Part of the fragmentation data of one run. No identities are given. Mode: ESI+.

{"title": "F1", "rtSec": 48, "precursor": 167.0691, "peak_mz": [143.978,144.000,162.010,167.071], "intensity": [10,17,12,100]}

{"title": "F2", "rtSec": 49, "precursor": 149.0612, "peak_mz": [105.032,118.107,128.840,149.058], "intensity": [32,3,3,100]}

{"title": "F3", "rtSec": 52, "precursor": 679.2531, "peak_mz": [164.079,337.059,337.107,338.014,338.103,339.106,365.034,365.136,366.142,367.156], "intensity": [2,6,63,3,7,3,5,100,25,4]}

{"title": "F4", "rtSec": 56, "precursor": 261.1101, "peak_mz": [169.894,219.052,234.078,235.059,237.050], "intensity": [33,100,44,87,59]}

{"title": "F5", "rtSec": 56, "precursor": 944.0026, "peak_mz": [271.130,379.096,389.048,451.651,454.942,545.986,585.912,614.933,628.055,655.249,698.055,764.864,795.806,901.958,927.035,943.994], "intensity": [11,5,13,5,8,8,14,11,9,7,5,11,9,10,12,100]}

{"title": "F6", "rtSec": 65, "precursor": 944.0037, "peak_mz": [247.941,326.924,345.931,670.355,679.241,932.484,943.995], "intensity": [13,18,6,9,11,4,100]}

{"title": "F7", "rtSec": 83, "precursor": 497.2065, "peak_mz": [144.075,195.040,253.109,293.181,333.151,336.223,336.997,337.109,338.103,338.979,339.099,480.286], "intensity": [3,3,7,10,12,9,10,100,35,4,9,6]}

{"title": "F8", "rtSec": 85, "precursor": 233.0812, "peak_mz": [233.049,233.081], "intensity": [31,100]}

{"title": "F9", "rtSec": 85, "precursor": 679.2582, "peak_mz": [269.327,337.043,337.104,338.088,364.993,365.018,365.138,366.141,367.141,373.063,485.079,509.222,515.185,521.088,635.318], "intensity": [6,7,27,6,3,4,100,28,3,4,3,3,4,3,4]}

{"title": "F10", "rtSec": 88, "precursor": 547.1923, "peak_mz": [123.111,218.134,233.010,233.048,233.093,234.083,337.017,337.057,337.106,337.347,338.052,338.112,339.114,359.121,361.153,365.105,385.194,401.090,407.011,407.063,408.129,409.016], "intensity": [3,10,6,11,14,6,8,9,100,3,4,29,9,5,7,7,5,7,6,8,2,8]}

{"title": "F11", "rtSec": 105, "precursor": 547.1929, "peak_mz": [233.014,233.039,233.076,291.034,333.066,337.024,337.057,337.106,338.056,338.112,339.110,384.101,503.270,510.011], "intensity": [8,7,23,12,9,6,6,100,7,31,11,3,7,7]}

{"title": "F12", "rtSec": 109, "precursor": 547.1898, "peak_mz": [88.964,193.164,233.081,249.057,337.035,337.107,337.317,338.112,338.371,365.123,388.999,390.117,395.167,451.411], "intensity": [3,3,25,10,9,100,3,23,4,9,5,6,9,3]}

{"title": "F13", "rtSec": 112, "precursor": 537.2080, "peak_mz": [115.107,144.180,177.037,239.100,249.839,275.048,337.100,338.037,338.098,338.140,364.902,365.074,401.078,420.086,439.204], "intensity": [5,5,17,13,5,11,100,9,24,10,9,5,14,9,5]}

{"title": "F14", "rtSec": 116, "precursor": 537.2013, "peak_mz": [103.136,135.125,190.978,193.087,204.960,223.022,223.091,225.073,225.112,251.129,258.260,268.013,280.082,336.993,337.022,337.048,337.105,337.234,337.824,338.036,338.105,339.115,347.130,364.000,365.113,365.142,412.052,467.239,535.141], "intensity": [2,6,4,5,2,4,9,5,6,4,7,5,5,10,9,14,100,2,3,3,23,6,5,2,6,8,6,4,4]}

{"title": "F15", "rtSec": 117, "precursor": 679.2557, "peak_mz": [243.093,337.027,337.104,338.097,338.419,365.010,365.133,366.098,366.141,367.146,374.191,417.067,476.011,509.212,517.102,531.299], "intensity": [3,5,50,11,2,5,100,6,21,5,6,4,2,3,2,3]}

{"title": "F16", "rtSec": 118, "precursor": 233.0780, "peak_mz": [232.081,233.078,233.451], "intensity": [13,100,4]}

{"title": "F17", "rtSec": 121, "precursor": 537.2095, "peak_mz": [137.068,187.009,223.100,225.116,264.020,304.082,331.165,336.980,337.050,337.107,338.101,339.074,339.224,405.147,428.959,436.138], "intensity": [5,4,3,4,3,3,2,3,13,100,24,3,2,3,3,3]}

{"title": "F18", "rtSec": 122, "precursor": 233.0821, "peak_mz": [99.038,110.092], "intensity": [100,39]}

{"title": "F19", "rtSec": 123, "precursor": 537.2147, "peak_mz": [185.043,207.059,213.112,223.086,225.077,225.099,245.097,269.121,285.778,301.054,303.047,303.076,304.094,306.975,336.974,337.040,337.103,338.104,339.115,339.211,339.402,357.230,365.126,367.052,369.126,407.100,435.116,446.129,535.137], "intensity": [3,4,11,10,10,9,10,8,2,8,7,15,10,3,7,10,100,38,3,3,4,10,6,8,8,6,20,9,6]}

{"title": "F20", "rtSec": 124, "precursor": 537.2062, "peak_mz": [221.116,224.252,224.977,225.079,237.010,237.104,243.064,250.767,297.108,307.059,307.154,315.077,325.130,325.194,337.028,337.101,337.261,338.120,340.235,365.128,368.064,375.014,389.427,392.040,423.099,435.136,476.185,479.900,488.185], "intensity": [9,4,8,15,5,6,15,4,11,10,11,9,9,10,11,100,4,25,11,9,14,5,4,11,11,10,11,4,9]}

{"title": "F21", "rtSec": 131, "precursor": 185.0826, "peak_mz": [123.079,125.051,144.101,153.061,154.067,167.097], "intensity": [56,51,43,100,52,66]}

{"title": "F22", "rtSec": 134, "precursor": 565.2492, "peak_mz": [203.009,209.075,209.138,237.018,249.106,250.070,250.131,251.057,251.124,252.133,254.115,257.074,275.054,279.112,295.118,307.111,325.066,337.053,337.107,338.118,339.120,353.116,360.123,365.072,365.145,366.149,372.156,373.128,383.151,385.171,414.132,441.134,445.066,499.079,501.168,563.052], "intensity": [4,7,5,5,5,5,5,4,100,21,5,8,4,7,4,4,5,5,31,8,4,5,5,6,45,17,4,5,7,4,4,4,5,5,5,4]}

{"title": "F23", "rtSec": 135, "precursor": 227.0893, "peak_mz": [105.039,111.045,155.064,166.037,167.067,167.898,178.055,180.089,181.090,182.079,183.072,195.076,209.089,211.075,227.088], "intensity": [22,24,17,15,52,5,22,5,27,23,31,13,100,13,53]}

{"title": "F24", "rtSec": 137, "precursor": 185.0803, "peak_mz": [110.040,125.061,139.015,151.075,153.021,153.061,154.056,170.052,185.083], "intensity": [13,13,12,11,14,16,20,9,100]}

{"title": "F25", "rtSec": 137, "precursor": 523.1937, "peak_mz": [152.853,167.025,185.064,203.039,209.053,209.086,217.044,234.140,251.112,272.973,277.324,281.137,282.999,283.154,286.070,287.071,295.055,311.136,311.276,327.135,330.018,337.102,338.065,338.107,365.104,365.146,365.178,411.955,453.129,467.886,480.988,483.289,485.193,503.226,520.279,521.141], "intensity": [6,26,19,29,34,9,16,14,10,9,6,10,14,10,12,8,13,17,6,24,17,100,6,17,11,10,13,12,10,10,13,11,16,10,8,8]}

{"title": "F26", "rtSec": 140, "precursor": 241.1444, "peak_mz": [86.008,99.110,127.076,164.089,180.066,199.069,207.139,225.106,239.117,241.141], "intensity": [4,4,10,15,9,11,9,9,11,100]}

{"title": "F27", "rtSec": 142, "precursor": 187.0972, "peak_mz": [95.084,105.073,115.999,123.075,141.093,151.085,160.097,183.112,187.093], "intensity": [49,25,18,23,39,17,23,23,100]}

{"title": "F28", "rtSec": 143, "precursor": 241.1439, "peak_mz": [85.971,95.049,142.119,143.075,149.097,179.176,182.105,200.979,207.101,222.121,225.154,241.140], "intensity": [6,6,25,19,15,4,13,19,9,14,18,100]}

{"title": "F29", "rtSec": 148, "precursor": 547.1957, "peak_mz": [163.076,174.091,197.108,215.136,223.055,233.083,251.141,267.079,277.043,283.136,284.089,284.163,292.179,295.125,302.087,307.098,308.098,330.024,331.257,333.094,336.939,337.011,337.100,338.064,338.106,339.120,341.156,347.003,356.177,365.154,373.080,395.136], "intensity": [4,7,3,4,6,26,3,5,3,3,4,3,4,5,4,4,2,2,3,4,10,5,100,6,15,4,4,3,2,4,5,3]}

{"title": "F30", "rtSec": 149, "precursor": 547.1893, "peak_mz": [233.075,234.063,236.088,241.127,254.057,281.008,290.106,291.060,301.086,305.112,307.066,307.103,311.161,312.156,334.273,336.993,337.048,337.106,338.112,339.098,339.138,352.130,353.106,365.137,369.090,387.151,444.128,507.983,545.296], "intensity": [19,3,3,3,4,2,4,3,4,3,2,2,3,2,3,3,8,100,20,3,4,3,3,8,2,5,2,4,4]}

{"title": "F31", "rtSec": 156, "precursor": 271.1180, "peak_mz": [105.033,163.117,175.107,183.046,195.091,209.123,225.103,242.090,251.134,254.112,254.222,271.119], "intensity": [5,5,5,4,4,1,6,5,5,7,2,100]}

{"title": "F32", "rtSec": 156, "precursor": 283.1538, "peak_mz": [95.085,121.070,122.108,129.012,129.097,143.090,143.106,162.131,163.133,171.109,183.815,191.191,213.175,220.042,220.146,236.174,247.134,247.200,265.054,265.138,265.236,266.142,281.070,281.148,281.185], "intensity": [58,60,50,14,48,40,35,31,42,40,14,37,23,49,18,31,35,34,10,100,16,45,38,62,64]}

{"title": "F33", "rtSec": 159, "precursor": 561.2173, "peak_mz": [175.070,189.096,194.037,195.036,209.048,213.040,223.065,231.053,232.063,233.081,235.131,249.074,250.057,251.122,267.123,289.075,301.141,311.127,317.927,329.116,337.002,337.107,354.244,366.157,371.154,378.130,384.203,385.156,387.131,388.139,389.138,405.146,411.142,447.889,527.170,559.283], "intensity": [5,4,5,7,5,18,5,26,12,8,4,24,8,5,5,5,6,4,4,5,6,21,5,5,4,4,5,9,100,35,7,15,5,4,9,7]}

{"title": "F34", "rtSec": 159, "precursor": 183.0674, "peak_mz": [95.021,95.048,111.043,121.088,123.017,123.051,123.080,140.103,155.071,156.076,159.977,167.088,183.066], "intensity": [14,100,19,19,19,27,22,8,44,19,11,9,75]}

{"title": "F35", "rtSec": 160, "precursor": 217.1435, "peak_mz": [107.080,125.096,127.062,158.078,165.117,199.123,217.142], "intensity": [18,12,16,21,21,14,100]}

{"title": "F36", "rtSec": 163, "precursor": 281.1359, "peak_mz": [97.100,125.912,133.093,137.136,147.078,163.152,170.126,178.069,179.019,179.074,185.058,186.026,199.098,213.183,223.211,225.102,235.102,246.230,248.839,259.004,262.093,263.240,265.135,267.013,279.114,281.135], "intensity": [16,8,23,43,16,27,23,25,19,21,8,18,27,12,29,16,27,22,4,9,7,18,33,18,29,100]}

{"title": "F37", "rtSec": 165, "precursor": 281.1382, "peak_mz": [111.119,151.023,165.081,165.118,193.115,203.073,205.130,207.110,225.058,229.126,231.020,245.115,247.207,251.097,261.165,262.228,263.113,264.159,265.248,274.809], "intensity": [97,64,76,70,65,52,67,53,36,61,62,100,27,48,59,96,99,73,27,29]}

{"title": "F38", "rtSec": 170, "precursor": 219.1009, "peak_mz": [106.034,154.931,155.108,170.892,173.118,178.986,183.076,184.095,187.079,198.005,201.114,215.022], "intensity": [22,12,19,6,100,16,23,19,13,18,18,40]}

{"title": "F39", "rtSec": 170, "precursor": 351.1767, "peak_mz": [120.078,141.093,163.078,166.093,193.090,207.057,233.056,245.106,257.159,269.827,293.049,293.136,299.107,303.101,307.150,309.293,321.150,331.114,333.152,333.268,334.202,349.170], "intensity": [61,73,97,67,87,34,57,91,100,26,66,46,49,86,29,26,59,83,57,59,51,79]}

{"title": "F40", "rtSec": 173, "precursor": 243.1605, "peak_mz": [78.973,82.978,95.055,107.083,111.085,125.094,171.080,205.235,207.112,227.136], "intensity": [16,47,64,57,74,100,31,15,47,91]}

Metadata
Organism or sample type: Homo sapiens
Mass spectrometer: maXis
Run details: method: reverse phase C18, positive ESI, maXis II; treatment: decomposition of donor body outdoors; clinical group: deceased; extract: 80% methanol; material: skin swab
Study: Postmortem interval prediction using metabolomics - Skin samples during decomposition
